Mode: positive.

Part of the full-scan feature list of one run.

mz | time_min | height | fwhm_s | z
553.547 | 16.79 | 2.6e1 | 8 | -
661.640 | 16.79 | 2.4e1 | 5 | -
589.536 | 16.79 | 2.4e1 | 8 | -
690.694 | 16.79 | 2.3e1 | 4 | -
528.545 | 16.79 | 1.5e1 | 4 | -
731.735 | 16.79 | 1.1e1 | 4 | -
616.586 | 16.79 | 5.0e1 | 15 | -
519.137 | 16.79 | 3.6e1 | 5 | -
441.315 | 16.79 | 2.7e1 | 4 | -
565.197 | 16.79 | 2.3e1 | 5 | -
706.713 | 16.79 | 2.2e1 | 6 | -
362.925 | 16.79 | 1.8e1 | 3 | -
394.292 | 16.79 | 1.7e1 | 4 | -
525.525 | 16.79 | 1.5e1 | 4 | -
147.934 | 16.79 | 1.2e1 | 3 | -
538.534 | 16.80 | 5.1e1 | 3 | -
471.340 | 16.80 | 2.1e1 | 5 | -
496.487 | 16.80 | 1.8e1 | 4 | -
486.505 | 16.80 | 1.4e1 | 5 | -
744.751 | 16.80 | 1.4e1 | 7 | -
124.089 | 16.80 | 1.2e1 | 14 | -
638.657 | 16.81 | 4.1e1 | 9 | -
607.605 | 16.81 | 3.4e1 | 11 | -
621.443 | 16.81 | 3.2e1 | 10 | -
575.521 | 16.81 | 2.6e1 | 6 | -
700.670 | 16.81 | 2.4e1 | 5 | -
523.506 | 16.81 | 1.9e1 | 5 | -
714.677 | 16.81 | 1.8e1 | 4 | -
567.356 | 16.81 | 1.6e1 | 3 | -
173.075 | 16.81 | 1.2e1 | 5 | -
634.870 | 16.81 | 1.1e1 | 4 | -
650.654 | 16.82 | 4.6e1 | 6 | -
562.531 | 16.82 | 4.3e1 | 5 | -
158.968 | 16.82 | 3.8e1 | 4 | -
567.576 | 16.82 | 3.1e1 | 4 | -
623.636 | 16.82 | 3.0e1 | 10 | -
584.605 | 16.82 | 2.0e1 | 5 | -
559.503 | 16.82 | 1.7e1 | 10 | -
604.581 | 16.83 | 5.1e1 | 7 | -
632.606 | 16.83 | 4.7e1 | 6 | -
550.538 | 16.83 | 4.3e1 | 9 | -
621.608 | 16.83 | 3.3e1 | 12 | -
658.630 | 16.83 | 3.2e1 | 4 | -
535.495 | 16.83 | 2.3e1 | 11 | -
821.549 | 16.83 | 1.7e1 | 7 | -
504.452 | 16.83 | 1.2e1 | 4 | -
593.583 | 16.84 | 3.5e1 | 6 | -
611.643 | 16.84 | 2.7e1 | 7 | -
692.697 | 16.84 | 2.5e1 | 6 | -
546.497 | 16.84 | 2.3e1 | 6 | -
572.510 | 16.84 | 2.3e1 | 10 | -
626.554 | 16.84 | 2.2e1 | 5 | -
679.682 | 16.84 | 2.0e1 | 8 | -
511.510 | 16.84 | 1.6e1 | 5 | -
124.084 | 16.84 | 1.5e1 | 8 | -
582.596 | 16.84 | 4.6e1 | 10 | -
630.596 | 16.84 | 4.1e1 | 7 | -
605.576 | 16.84 | 3.0e1 | 3 | -
526.531 | 16.84 | 3.0e1 | 8 | -
702.693 | 16.84 | 2.8e1 | 7 | -
471.322 | 16.84 | 2.1e1 | 6 | -
573.495 | 16.84 | 1.8e1 | 5 | -
671.618 | 16.84 | 1.6e1 | 8 | -
732.746 | 16.84 | 1.3e1 | 4 | -
662.664 | 16.85 | 4.7e1 | 7 | -
704.706 | 16.85 | 2.9e1 | 8 | -
599.536 | 16.85 | 1.3e1 | 5 | -
605.914 | 16.85 | 1.3e1 | 10 | -
632.617 | 16.86 | 4.9e1 | 18 | -
631.597 | 16.86 | 2.8e1 | 14 | -
556.572 | 16.86 | 2.3e1 | 10 | -
359.226 | 16.86 | 1.5e1 | 3 | -
561.381 | 16.86 | 1.0e1 | 3 | -
550.531 | 16.87 | 4.8e1 | 11 | -
610.626 | 16.87 | 4.5e1 | 20 | -
229.145 | 16.87 | 4.0e1 | 3 | -
644.610 | 16.87 | 3.8e1 | 4 | -
534.504 | 16.87 | 3.7e1 | 8 | -
565.551 | 16.87 | 3.2e1 | 8 | -
548.523 | 16.87 | 3.0e1 | 5 | -
338.342 | 16.87 | 2.8e1 | 6 | -
217.109 | 16.87 | 2.0e1 | 8 | -
527.524 | 16.87 | 1.7e1 | 4 | -
197.974 | 16.87 | 1.2e1 | 3 | -
563.533 | 16.88 | 3.0e1 | 11 | -
575.424 | 16.88 | 1.8e1 | 8 | -
625.526 | 16.88 | 1.1e1 | 4 | -
616.578 | 16.89 | 4.7e1 | 7 | -
522.500 | 16.89 | 3.5e1 | 10 | -
642.596 | 16.89 | 3.0e1 | 12 | -
430.914 | 16.89 | 2.9e1 | 14 | -
637.642 | 16.89 | 2.5e1 | 3 | -
443.323 | 16.89 | 2.1e1 | 3 | -
612.636 | 16.89 | 2.0e1 | 5 | -
586.527 | 16.90 | 2.9e1 | 10 | -
583.602 | 16.90 | 2.6e1 | 15 | -
670.626 | 16.90 | 2.2e1 | 8 | -
442.312 | 16.90 | 1.9e1 | 4 | -
721.563 | 16.90 | 1.1e1 | 6 | -
590.564 | 16.90 | 4.9e1 | 13 | -
624.646 | 16.90 | 4.3e1 | 6 | -
664.673 | 16.90 | 4.3e1 | 8 | -
658.639 | 16.90 | 3.4e1 | 5 | -
647.637 | 16.90 | 3.0e1 | 9 | -
640.580 | 16.90 | 2.1e1 | 7 | -
661.652 | 16.90 | 2.0e1 | 6 | -
601.554 | 16.90 | 2.0e1 | 6 | -
703.701 | 16.90 | 2.0e1 | 7 | -
555.568 | 16.90 | 2.0e1 | 8 | -
572.510 | 16.90 | 1.9e1 | 6 | -
659.631 | 16.90 | 1.9e1 | 5 | -
365.895 | 16.90 | 1.4e1 | 5 | -
485.325 | 16.90 | 1.0e1 | 4 | -
646.620 | 16.91 | 3.9e1 | 8 | -
595.596 | 16.91 | 3.0e1 | 3 | -
149.027 | 16.91 | 2.2e1 | 4 | -
542.564 | 16.91 | 1.9e1 | 6 | -
689.666 | 16.91 | 1.6e1 | 3 | -
609.616 | 16.92 | 4.8e1 | 5 | -
414.268 | 16.92 | 3.6e1 | 3 | -
688.672 | 16.92 | 3.4e1 | 14 | -
553.540 | 16.92 | 2.5e1 | 3 | -
597.620 | 16.92 | 2.2e1 | 3 | -
415.288 | 16.92 | 9.1e0 | 4 | -
607.588 | 16.93 | 3.3e1 | 6 | -
686.655 | 16.93 | 2.7e1 | 5 | -
561.507 | 16.93 | 2.3e1 | 7 | -
136.021 | 16.93 | 1.4e1 | 5 | -
562.529 | 16.94 | 4.2e1 | 4 | -
229.141 | 16.94 | 3.1e1 | 7 | -
469.919 | 16.94 | 2.6e1 | 6 | -
603.567 | 16.94 | 2.4e1 | 4 | -
625.645 | 16.94 | 2.4e1 | 5 | -
359.241 | 16.94 | 2.2e1 | 6 | -
170.095 | 16.94 | 1.8e1 | 3 | -
530.477 | 16.94 | 1.2e1 | 4 | -
530.824 | 16.94 | 9.7e0 | 5 | -
540.550 | 16.95 | 3.9e1 | 5 | -
430.919 | 16.95 | 3.6e1 | 3 | -
600.555 | 16.95 | 2.5e1 | 4 | -
691.690 | 16.95 | 1.8e1 | 5 | -
525.525 | 16.95 | 1.8e1 | 5 | -
643.596 | 16.95 | 1.5e1 | 6 | -
326.874 | 16.95 | 1.3e1 | 2 | -
112.086 | 16.95 | 1.2e1 | 8 | -
671.641 | 16.95 | 1.0e1 | 4 | -
124.091 | 16.95 | 1.0e1 | 5 | -
644.617 | 16.95 | 4.3e1 | 4 | -
672.652 | 16.95 | 3.3e1 | 15 | -
652.678 | 16.95 | 3.3e1 | 6 | -
182.196 | 16.95 | 2.5e1 | 6 | -
496.486 | 16.95 | 2.2e1 | 5 | -
533.481 | 16.95 | 1.8e1 | 4 | -
707.503 | 16.95 | 1.2e1 | 3 | -
574.544 | 16.96 | 2.6e1 | 5 | -
523.490 | 16.96 | 1.8e1 | 9 | -
685.669 | 16.96 | 1.4e1 | 4 | -
589.546 | 16.97 | 2.8e1 | 10 | -
565.552 | 16.97 | 2.8e1 | 4 | -
569.591 | 16.97 | 2.6e1 | 16 | -
581.589 | 16.97 | 2.6e1 | 5 | -
443.335 | 16.97 | 2.4e1 | 4 | -
611.628 | 16.97 | 2.4e1 | 4 | -
561.518 | 16.97 | 2.3e1 | 7 | -
471.339 | 16.97 | 2.3e1 | 6 | -
570.581 | 16.97 | 2.0e1 | 4 | -
401.940 | 16.97 | 1.7e1 | 3 | -
673.871 | 16.97 | 1.1e1 | 5 | -
575.534 | 16.98 | 2.5e1 | 3 | -
487.371 | 16.98 | 2.5e1 | 5 | -
546.491 | 16.98 | 2.3e1 | 3 | -
322.317 | 16.99 | 4.9e1 | 2 | -
284.186 | 16.99 | 3.3e1 | 3 | -
510.497 | 16.99 | 2.7e1 | 3 | -
392.303 | 16.99 | 2.1e1 | 6 | -
193.163 | 16.99 | 2.0e1 | 3 | -
149.930 | 16.99 | 1.1e1 | 9 | -
635.636 | 17.00 | 3.0e1 | 8 | -
497.484 | 17.00 | 1.7e1 | 6 | -
304.310 | 17.00 | 1.6e1 | 3 | -
547.495 | 17.00 | 1.4e1 | 4 | -
391.291 | 17.01 | 2.8e1 | 5 | -
520.483 | 17.01 | 2.2e1 | 7 | -
689.686 | 17.01 | 1.6e1 | 5 | -
634.884 | 17.01 | 1.1e1 | 4 | -
563.525 | 17.01 | 2.7e1 | 6 | -
619.469 | 17.01 | 2.1e1 | 6 | -
355.288 | 17.01 | 1.8e1 | 5 | -
705.709 | 17.01 | 1.6e1 | 3 | -
571.601 | 17.01 | 1.4e1 | 4 | -
647.626 | 17.02 | 3.6e1 | 6 | -
577.552 | 17.02 | 3.1e1 | 4 | -
586.521 | 17.02 | 2.8e1 | 5 | -
642.593 | 17.02 | 2.4e1 | 4 | -
699.646 | 17.02 | 1.5e1 | 5 | -
485.370 | 17.02 | 1.3e1 | 4 | -
554.434 | 17.02 | 1.1e1 | 4 | -
658.633 | 17.03 | 3.4e1 | 6 | -
182.191 | 17.03 | 3.3e1 | 9 | -
229.143 | 17.03 | 3.0e1 | 5 | -
